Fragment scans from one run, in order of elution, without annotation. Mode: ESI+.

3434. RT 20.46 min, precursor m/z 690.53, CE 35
mz: [673.296,672.390,669.445,654.688,642.675,613.034,601.075,557.903,539.758,528.096,519.126,513.673,509.886,496.407,483.545,475.021,463.182,429.345,372.054]
intensity: [26.6,11.5,70.4,100.0,14.2,68.0,12.4,32.2,7.5,22.3,13.2,34.0,18.7,10.0,29.0,18.6,16.2,7.5,19.4]

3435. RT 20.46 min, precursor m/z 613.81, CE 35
mz: [601.420,596.595,595.918,580.667,578.040,522.873,522.010,494.689,478.489,455.554,451.275,438.110,434.359,357.260,332.260,213.122]
intensity: [29.8,7.1,100.0,24.6,35.2,31.9,70.8,49.0,39.3,10.8,38.7,96.0,16.4,29.1,46.5,28.1]

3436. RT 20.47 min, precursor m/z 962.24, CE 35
mz: [943.220,676.615]
intensity: [100.0,52.9]

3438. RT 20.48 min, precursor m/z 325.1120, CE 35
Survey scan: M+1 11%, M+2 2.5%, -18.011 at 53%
mz: [315.783,307.995,306.977,295.039,288.896,279.058,277.045,271.096,269.151,268.216,253.057,247.067,240.912,229.066,224.928,216.991,212.050,211.246,199.192,145.068,135.067,127.055]
intensity: [2.5,7.1,28.8,2.4,99.8,2.1,3.1,23.8,39.1,100.0,7.2,7.7,7.5,4.8,3.2,1.9,1.8,2.3,2.8,9.8,3.4,5.1]

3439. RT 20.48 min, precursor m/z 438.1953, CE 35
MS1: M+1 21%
mz: [428.971,420.034,392.134,348.146,307.057,144.991,132.134]
intensity: [1.5,4.1,3.8,4.4,100.0,37.1,1.5]

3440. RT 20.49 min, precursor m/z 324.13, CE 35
mz: [314.758,307.075,306.018,288.120,268.163,234.106,212.132]
intensity: [1.9,1.3,3.3,2.0,100.0,1.7,2.7]

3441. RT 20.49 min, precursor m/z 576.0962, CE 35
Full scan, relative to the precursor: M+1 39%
mz: [564.895,561.913,558.183,546.353,539.646,535.441,528.166,526.361,490.377,486.034,467.703,456.036,453.279,450.151,432.153,424.933,414.114,413.261,395.962,314.349,276.260]
intensity: [2.6,44.0,100.0,8.2,9.4,30.7,8.7,16.3,8.2,38.4,2.8,8.0,14.7,8.0,7.9,3.1,17.5,10.5,54.4,2.5,4.8]

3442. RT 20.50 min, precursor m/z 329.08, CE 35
mz: [319.848,311.220,301.256,299.016,287.997,287.062,283.112,269.148,258.040,254.974,254.098,252.790,251.121,245.067,239.272,234.945,233.188,227.078,213.037,185.031,166.962,113.093]
intensity: [4.5,14.5,14.1,1.2,3.8,16.6,6.9,7.0,1.6,1.2,2.7,7.0,1.5,1.2,2.0,1.2,1.6,2.0,3.9,100.0,20.1,1.5]

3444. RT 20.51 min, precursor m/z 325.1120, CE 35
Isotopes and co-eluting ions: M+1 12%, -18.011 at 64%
mz: [306.980,289.017,288.340,271.028,269.226,268.151,258.897,253.105,247.115,240.993,229.054,216.902,212.083,162.922,144.900,127.078]
intensity: [13.0,26.7,3.4,8.9,23.3,100.0,5.3,2.7,1.6,2.1,1.5,2.3,3.0,5.0,2.9,1.7]

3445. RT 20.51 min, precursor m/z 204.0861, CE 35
mz: [187.091,185.988,173.908,167.949,162.994,161.920,156.004,150.007,144.962,143.931,137.962,126.971,125.896,122.090,113.981,110.050,109.128,98.071,97.118,95.930,84.938,83.987]
intensity: [7.4,61.8,1.9,100.0,3.1,3.7,22.6,5.3,14.7,54.5,20.9,7.1,40.8,1.6,57.2,1.4,2.2,1.1,2.0,13.8,2.8,3.8]

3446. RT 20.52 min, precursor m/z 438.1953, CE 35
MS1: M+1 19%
mz: [428.850,420.283,306.899,145.014,126.930]
intensity: [1.5,3.3,100.0,23.5,4.0]

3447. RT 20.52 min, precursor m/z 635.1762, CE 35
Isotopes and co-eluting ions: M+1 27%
mz: [623.340,618.502,617.438,616.597,599.497,569.212,562.976,553.551,520.610,511.338,488.444,473.326,470.252,447.101,428.340,412.160,393.226,374.158,329.194,312.215,286.856,279.972]
intensity: [2.9,5.6,8.0,2.6,3.1,8.6,16.2,2.2,7.2,3.1,3.4,5.2,2.3,5.7,3.7,1.9,2.3,4.4,100.0,3.0,2.2,2.6]

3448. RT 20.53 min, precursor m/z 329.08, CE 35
mz: [320.002,311.084,301.131,294.936,293.099,287.930,287.163,275.157,269.199,264.908,263.244,260.181,257.895,255.222,252.880,243.278,238.819,230.994,203.030,185.000,175.035,167.057]
intensity: [8.0,17.3,6.6,1.2,3.1,1.0,6.8,1.2,3.7,2.5,1.3,3.4,6.0,1.7,5.5,3.1,1.3,2.2,2.1,100.0,1.4,13.5]

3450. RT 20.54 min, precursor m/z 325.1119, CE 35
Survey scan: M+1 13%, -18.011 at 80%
mz: [307.160,288.870,270.934,269.165,268.163,258.871,253.116,246.997,240.849,229.059,212.146,199.227,162.912,144.969]
intensity: [5.9,19.4,5.6,18.3,100.0,3.8,1.0,1.0,1.1,1.1,4.2,1.2,3.5,1.7]

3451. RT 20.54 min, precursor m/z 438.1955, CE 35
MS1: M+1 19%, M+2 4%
mz: [429.098,428.141,420.203,396.861,392.111,379.105,375.377,306.834,201.227,144.960,126.924]
intensity: [1.4,1.7,2.9,1.9,1.1,1.3,1.6,100.0,1.2,31.5,3.2]

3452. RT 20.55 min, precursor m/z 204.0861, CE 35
mz: [187.002,186.045,174.028,167.916,162.841,162.017,155.963,149.947,145.007,143.925,137.963,126.990,126.031,113.907,108.951,96.975,95.933,85.004,83.960,59.964]
intensity: [8.7,60.8,3.2,100.0,2.1,2.5,22.4,6.1,14.1,52.4,23.8,7.5,45.2,56.6,1.1,1.7,10.9,1.6,4.3,1.7]

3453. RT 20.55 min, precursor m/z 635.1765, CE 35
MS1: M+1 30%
mz: [619.074,617.295,616.331,615.216,598.656,569.663,563.632,562.678,550.244,545.188,531.514,530.424,473.718,447.441,388.142,352.332,329.252,278.234,274.816,243.290]
intensity: [18.8,13.8,4.3,5.6,3.8,3.8,11.6,1.8,8.3,11.2,14.6,3.1,3.9,5.7,2.8,3.5,100.0,7.1,1.4,4.8]

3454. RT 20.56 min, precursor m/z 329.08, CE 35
mz: [319.892,311.162,310.231,301.150,297.105,288.084,287.202,285.215,283.163,282.327,269.216,265.090,257.984,252.815,250.937,248.008,241.291,213.163,209.213,185.042,169.141,167.065]
intensity: [3.5,16.6,5.0,8.7,2.4,1.5,16.6,1.9,1.8,1.4,12.4,1.6,5.0,4.3,8.3,1.3,2.4,2.7,3.0,100.0,2.0,19.1]

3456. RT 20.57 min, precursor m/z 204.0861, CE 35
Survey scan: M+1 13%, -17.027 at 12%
mz: [187.033,185.966,174.116,167.876,163.026,162.186,156.015,150.054,144.974,143.935,137.971,126.958,125.935,113.918,109.930,97.032,95.864,84.955,84.060,59.923]
intensity: [7.7,52.5,1.1,100.0,2.4,4.4,18.7,6.6,7.8,44.7,22.7,5.3,34.4,51.5,1.7,2.5,8.7,3.8,3.8,1.3]

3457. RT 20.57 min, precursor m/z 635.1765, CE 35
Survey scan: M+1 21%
mz: [573.198,563.562,553.772,534.730,528.725,473.319,472.461,455.153,447.267,381.183,329.174]
intensity: [7.7,29.5,18.0,2.0,19.3,10.5,4.7,31.8,11.1,9.5,100.0]

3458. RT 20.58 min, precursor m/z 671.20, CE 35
mz: [653.191,617.876,555.585,552.423,459.378,442.009,365.444,329.135,241.122]
intensity: [100.0,89.9,25.8,19.3,45.5,86.1,30.8,86.8,67.7]

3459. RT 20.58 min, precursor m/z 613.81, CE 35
mz: [586.799,451.214,298.210]
intensity: [100.0,29.9,17.6]

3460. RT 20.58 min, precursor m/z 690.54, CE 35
mz: [672.576,581.967,558.260,451.487,348.132,244.942]
intensity: [23.5,32.8,100.0,64.6,58.5,81.0]

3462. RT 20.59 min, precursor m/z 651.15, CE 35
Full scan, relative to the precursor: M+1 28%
mz: [633.725,633.015,615.155,614.161,537.404,505.280,504.231,489.457,488.440,471.082]
intensity: [63.6,55.8,22.0,13.8,68.6,10.2,59.4,30.7,100.0,15.9]

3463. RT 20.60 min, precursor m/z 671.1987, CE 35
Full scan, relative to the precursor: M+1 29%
mz: [653.422,652.471,650.984,617.206,598.879,582.953,401.113,329.046]
intensity: [100.0,8.7,8.9,39.2,26.0,4.9,18.8,5.4]

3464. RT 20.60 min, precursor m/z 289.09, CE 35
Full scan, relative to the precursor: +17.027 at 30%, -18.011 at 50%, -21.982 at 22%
mz: [280.055,271.127,260.953,252.963,247.007,245.053,243.215,241.118,234.977,228.856,225.038,224.169,216.997,215.023,211.085,208.080,201.923,193.174,162.892,155.027,145.027,127.028]
intensity: [49.7,100.0,6.8,19.5,6.6,3.9,4.8,7.4,2.9,6.6,8.5,3.3,3.0,4.6,11.5,6.3,2.8,4.6,6.4,3.4,5.7,13.0]

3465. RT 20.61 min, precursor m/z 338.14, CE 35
mz: [320.178,306.976,300.315,291.067,278.315,272.235,257.171,248.052,238.044,224.158,168.987,153.987,144.899]
intensity: [6.0,100.0,5.4,1.5,1.7,4.2,4.8,3.0,3.3,1.1,1.2,1.6,11.8]

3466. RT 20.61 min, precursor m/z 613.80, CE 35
mz: [596.942,596.261,577.414,560.124,533.493,523.376,504.854,451.233,416.287,386.022,385.040,374.311,354.740,330.951,289.087]
intensity: [28.8,51.5,17.8,100.0,79.2,43.1,57.1,32.2,27.1,24.7,39.0,15.1,43.8,19.1,9.8]

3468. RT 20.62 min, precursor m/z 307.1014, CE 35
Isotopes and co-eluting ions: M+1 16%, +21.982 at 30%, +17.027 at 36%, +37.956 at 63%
mz: [297.720,289.190,278.852,271.098,261.117,258.916,252.954,248.918,247.036,243.071,241.133,229.137,225.125,217.039,211.196,207.222,199.105,181.016,162.853,153.056,144.952,127.030]
intensity: [1.8,62.5,5.5,21.3,14.8,3.9,7.4,2.6,4.5,2.9,1.8,4.3,3.5,1.9,2.8,1.8,2.5,4.4,1.8,1.6,100.0,22.5]

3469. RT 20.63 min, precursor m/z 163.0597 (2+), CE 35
mz: [144.950,134.901,126.887,116.907,114.819,107.018,102.842,98.858,96.924,84.920]
intensity: [100.0,30.2,8.9,86.0,8.0,3.0,5.0,1.7,4.6,3.9]

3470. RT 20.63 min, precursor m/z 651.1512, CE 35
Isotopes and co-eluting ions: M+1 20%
mz: [645.814,642.444,641.420,633.232,632.506,569.149,543.605,542.488,511.310,489.248,488.257,282.741,195.043]
intensity: [4.8,31.9,38.7,9.5,100.0,41.3,53.0,6.7,6.7,13.1,39.0,12.7,10.8]

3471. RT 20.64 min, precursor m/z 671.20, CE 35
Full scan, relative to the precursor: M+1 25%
mz: [662.558,658.947,653.339,652.082,636.846,634.346,616.379,610.978,607.370,556.667,555.319,491.286,479.129,365.345]
intensity: [23.4,16.0,100.0,4.9,9.3,8.5,3.3,49.8,21.4,9.0,19.6,12.0,6.9,14.3]

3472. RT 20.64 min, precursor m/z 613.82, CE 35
mz: [604.011,596.368,595.254,578.270,556.999,540.325,523.972,515.208,483.294,452.203,451.071,436.730,429.151,386.204,307.138,270.061]
intensity: [100.0,34.4,13.4,46.9,94.7,56.2,77.9,97.7,45.1,36.5,22.9,41.7,20.2,42.4,33.2,34.3]

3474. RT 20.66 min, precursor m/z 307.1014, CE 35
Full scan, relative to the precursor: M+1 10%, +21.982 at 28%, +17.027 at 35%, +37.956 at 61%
mz: [298.228,289.151,278.949,276.938,271.013,270.213,261.051,252.978,246.962,242.926,240.858,234.820,229.069,225.018,217.114,211.014,183.203,180.928,162.960,145.008,126.980,99.014]
intensity: [1.3,37.3,3.5,1.7,11.2,2.1,10.4,4.5,3.1,5.3,3.8,1.8,3.5,2.0,1.4,3.2,1.2,2.1,2.3,100.0,17.9,1.2]

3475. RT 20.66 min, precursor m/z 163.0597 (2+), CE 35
mz: [148.070,144.937,144.242,134.936,134.279,126.951,116.971,114.971,106.905,102.731,98.788,96.883,88.911,84.893,60.964]
intensity: [1.2,100.0,3.1,27.4,3.1,12.0,92.8,7.0,3.0,6.8,2.2,9.6,1.9,3.0,1.7]

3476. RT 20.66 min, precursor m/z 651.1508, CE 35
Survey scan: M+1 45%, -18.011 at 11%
mz: [623.734,610.254,592.164,561.062,465.285,442.883,333.970,196.106]
intensity: [100.0,29.5,50.7,93.7,45.4,86.9,59.3,87.0]

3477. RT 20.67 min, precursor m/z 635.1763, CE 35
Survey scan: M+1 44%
mz: [627.314,624.581,623.152,618.129,617.191,608.945,607.905,600.460,599.839,588.284,582.232,553.224,513.588,474.201,473.397,469.551,465.108,448.519,330.022,329.135,318.046]
intensity: [30.3,27.9,61.6,100.0,16.3,6.8,11.9,9.8,19.7,12.5,34.9,7.3,2.9,14.6,16.5,13.1,7.8,21.8,39.9,66.4,4.1]

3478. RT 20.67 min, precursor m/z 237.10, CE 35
mz: [227.838,219.100,207.072,200.917,195.840,195.158,192.826,191.152,189.168,183.009,181.171,179.191,177.037,176.081,174.891,165.164,162.946,155.024,152.862,140.832,139.064,111.035]
intensity: [2.1,100.0,3.2,24.2,2.6,6.8,3.4,25.0,3.7,10.4,4.1,2.6,16.2,1.6,1.5,1.9,3.4,2.3,2.8,3.2,2.2,5.1]

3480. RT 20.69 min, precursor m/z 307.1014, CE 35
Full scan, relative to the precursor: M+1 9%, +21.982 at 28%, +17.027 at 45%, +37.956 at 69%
mz: [289.053,287.137,279.145,277.009,271.993,271.067,261.098,259.121,253.048,246.906,245.049,243.126,235.255,228.890,225.147,216.867,161.150,152.827,144.940,129.087,127.011,98.959]
intensity: [70.7,2.1,8.4,1.3,4.2,29.7,15.8,3.8,5.9,3.9,2.5,5.3,2.1,2.6,2.7,1.6,1.6,1.5,100.0,1.6,26.6,2.2]

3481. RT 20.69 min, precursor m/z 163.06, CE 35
mz: [144.833,134.922,126.929,116.878,114.959,96.876]
intensity: [100.0,23.7,13.3,84.2,6.6,6.2]

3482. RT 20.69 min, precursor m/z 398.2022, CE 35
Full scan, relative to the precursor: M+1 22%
mz: [381.352,380.258,195.198]
intensity: [8.7,100.0,7.9]

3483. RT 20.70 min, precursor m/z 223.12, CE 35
mz: [207.121,204.979,195.103,193.084,187.075,179.004,176.866,162.800,156.804,156.068,155.040,144.962,96.920,95.085,85.001]
intensity: [4.5,100.0,5.5,1.0,33.6,4.5,48.6,9.2,5.5,3.3,1.5,1.2,3.1,2.3,1.6]

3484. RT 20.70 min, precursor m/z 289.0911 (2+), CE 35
mz: [415.061,397.052,354.868,280.118,279.460,271.055,270.327,261.198,258.049,253.103,247.145,243.153,241.021,240.000,224.785,222.959,211.052,208.123,207.518,162.880,144.995,127.042]
intensity: [13.7,7.7,5.1,57.1,6.2,100.0,13.2,11.5,6.6,29.6,5.0,17.6,9.5,27.2,6.3,6.2,6.1,16.9,8.4,6.3,11.2,12.1]

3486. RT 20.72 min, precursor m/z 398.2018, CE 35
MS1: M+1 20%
mz: [381.352,380.266,195.168]
intensity: [8.2,100.0,8.4]

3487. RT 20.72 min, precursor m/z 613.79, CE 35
mz: [555.279,552.445,551.335,538.626,514.993,451.245,450.413,415.220,354.945,349.268,298.928]
intensity: [23.1,100.0,39.1,53.8,99.7,71.0,18.3,13.7,39.0,32.7,34.3]

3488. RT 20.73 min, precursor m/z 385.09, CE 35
mz: [375.268,367.120,354.991,350.015,348.943,343.344,339.196,338.210,337.156,330.667,325.040,307.040,300.907,294.871,289.165,285.045,276.969,265.031,259.045,244.157,227.174]
intensity: [1.9,100.0,2.1,1.1,51.6,1.2,1.5,1.4,4.5,4.5,37.9,6.0,2.0,63.6,1.4,2.0,21.5,2.6,6.6,1.8,2.0]

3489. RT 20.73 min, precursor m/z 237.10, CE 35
mz: [219.175,209.097,207.073,200.947,195.006,193.248,190.835,183.081,181.232,179.168,176.918,175.063,168.132,167.108,159.075,154.894,151.147,149.175,139.029,127.105,122.883,85.003]
intensity: [100.0,10.3,8.5,46.4,12.0,4.0,15.1,6.1,7.5,4.0,10.0,1.5,2.3,3.1,3.6,8.1,2.4,2.0,4.2,2.4,1.3,1.4]

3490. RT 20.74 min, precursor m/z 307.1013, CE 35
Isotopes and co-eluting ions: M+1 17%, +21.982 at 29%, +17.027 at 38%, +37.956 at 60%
mz: [299.086,291.122,290.100,280.067,278.342,273.151,272.007,266.158,262.063,254.881,254.041,248.958,241.807,239.280,227.228,219.145,217.746,195.065,170.100,146.057,144.943,126.900]
intensity: [11.4,22.8,100.0,19.4,5.0,16.2,42.4,5.8,30.5,14.1,9.4,15.1,11.8,5.5,6.6,5.3,6.2,13.1,9.8,50.6,47.2,16.3]

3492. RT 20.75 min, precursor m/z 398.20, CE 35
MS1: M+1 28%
mz: [381.380,380.255,195.082]
intensity: [8.5,100.0,9.5]

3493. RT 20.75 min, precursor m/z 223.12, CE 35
mz: [207.012,204.951,202.259,195.042,193.046,186.945,180.986,179.059,176.983,168.984,164.882,162.879,161.142,158.895,156.864,155.032,151.014,148.981,144.986,126.957,125.101,96.912]
intensity: [5.6,100.0,1.2,10.7,5.2,25.3,2.5,2.5,76.1,4.2,1.9,16.0,3.3,7.3,6.9,2.1,1.9,3.3,1.7,1.4,1.6,4.1]

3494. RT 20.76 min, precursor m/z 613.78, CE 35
mz: [596.536,595.114,577.002,540.996,523.655,514.870,505.599,457.063,451.217,443.264,432.944,414.664,341.863,306.352,217.962]
intensity: [41.6,15.8,100.0,36.8,12.0,10.5,58.9,8.0,21.0,66.9,61.6,18.9,6.7,24.8,13.8]

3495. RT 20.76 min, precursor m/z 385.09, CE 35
mz: [367.023,357.219,355.050,349.115,341.081,339.147,337.065,330.727,325.049,307.081,300.993,294.990,288.966,287.224,283.082,277.024,265.008,258.909,256.126]
intensity: [100.0,1.4,1.2,25.3,1.2,1.4,4.1,2.7,38.6,7.5,4.2,44.5,2.0,2.0,1.8,22.4,2.5,11.6,1.6]

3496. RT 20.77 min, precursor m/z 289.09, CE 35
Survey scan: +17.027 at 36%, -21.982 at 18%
mz: [280.835,280.038,271.118,261.038,257.938,253.046,243.228,241.091,240.031,237.915,229.113,225.191,223.124,211.066,207.999,207.155,199.018,194.987,187.117,162.825,144.882,126.973]
intensity: [2.2,51.4,100.0,4.0,7.8,14.9,9.9,4.8,12.2,2.5,3.9,9.5,4.0,10.0,13.2,2.2,5.7,2.8,4.4,5.9,4.4,6.2]

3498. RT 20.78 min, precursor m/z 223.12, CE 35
mz: [207.070,205.924,205.095,195.071,192.989,186.871,181.073,179.053,178.183,176.963,169.020,167.101,165.064,162.840,152.961,151.030,144.932,140.953,138.881,137.003,126.961,96.931]
intensity: [9.5,4.5,100.0,10.6,5.1,23.8,5.2,1.9,1.2,75.6,3.9,1.3,2.4,15.7,1.3,2.1,3.0,1.2,2.7,1.7,2.3,6.9]

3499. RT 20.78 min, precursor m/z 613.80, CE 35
mz: [596.339,594.632,588.719,586.814,577.011,576.194,575.321,559.225,558.453,541.822,522.844,506.244,504.936,497.104,492.575,469.019,368.258,349.160,330.180,325.282,319.245]
intensity: [86.8,99.2,100.0,22.9,18.2,21.5,8.4,30.3,62.7,12.2,35.4,9.3,37.8,16.8,25.3,15.1,23.3,12.5,11.1,12.5,36.2]

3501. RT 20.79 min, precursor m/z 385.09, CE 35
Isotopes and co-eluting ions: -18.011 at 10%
mz: [375.358,370.935,366.964,357.333,348.952,341.878,339.186,336.999,336.037,325.045,319.040,318.184,313.113,306.984,306.286,300.904,294.983,289.143,276.924,264.921,258.899,247.101]
intensity: [1.4,1.4,100.0,1.4,43.4,2.0,1.5,7.3,3.9,35.0,1.9,1.5,1.6,6.5,1.3,2.5,44.7,1.8,28.9,7.4,7.5,2.1]

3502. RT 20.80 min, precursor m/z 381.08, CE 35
mz: [371.865,369.288,364.108,363.173,362.015,345.338,344.398,334.995,333.379,324.264,321.028,319.072,311.977,307.115,300.195,292.288,291.255,271.229,249.088,219.020,200.810,195.094]
intensity: [34.9,14.5,10.3,100.0,9.7,14.7,19.2,14.6,8.6,7.4,19.6,9.7,18.6,13.5,13.0,9.7,32.4,11.8,20.5,16.4,9.6,7.0]

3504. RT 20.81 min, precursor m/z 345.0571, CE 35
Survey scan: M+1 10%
mz: [333.075,327.912,327.169,326.222,325.098,317.115,310.052,308.954,298.868,285.108,271.329,259.270,257.094,255.238,254.083,252.960,247.053,227.087,211.125,207.068,196.052,175.014]
intensity: [28.4,10.2,100.0,74.5,19.5,30.0,19.9,38.4,52.3,33.7,16.0,25.6,13.3,38.3,16.3,10.6,8.3,24.5,13.6,13.6,8.8,8.8]

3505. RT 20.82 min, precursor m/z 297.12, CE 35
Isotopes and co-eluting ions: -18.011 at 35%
mz: [288.144,286.089,280.893,279.007,269.057,261.959,261.178,255.235,251.122,243.131,237.007,233.145,230.881,225.026,206.892,198.001,183.030,162.936,159.163,147.026,134.983,111.068]
intensity: [7.6,3.6,8.1,100.0,5.1,2.3,38.4,1.9,14.9,52.2,9.1,3.5,1.7,27.2,9.0,1.5,1.5,2.8,5.5,1.7,2.0,3.4]

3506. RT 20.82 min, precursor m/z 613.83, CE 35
mz: [596.509,577.340,564.744,523.081,434.487,432.807,344.283]
intensity: [42.8,56.3,69.7,100.0,52.6,73.7,33.6]

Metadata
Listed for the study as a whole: food metagenome, blank sample
Instrument: LTQ-FT (Thermo Fisher Scientific)
This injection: food: Lactic acid bacteria beverages; organism: food metagenome
Project: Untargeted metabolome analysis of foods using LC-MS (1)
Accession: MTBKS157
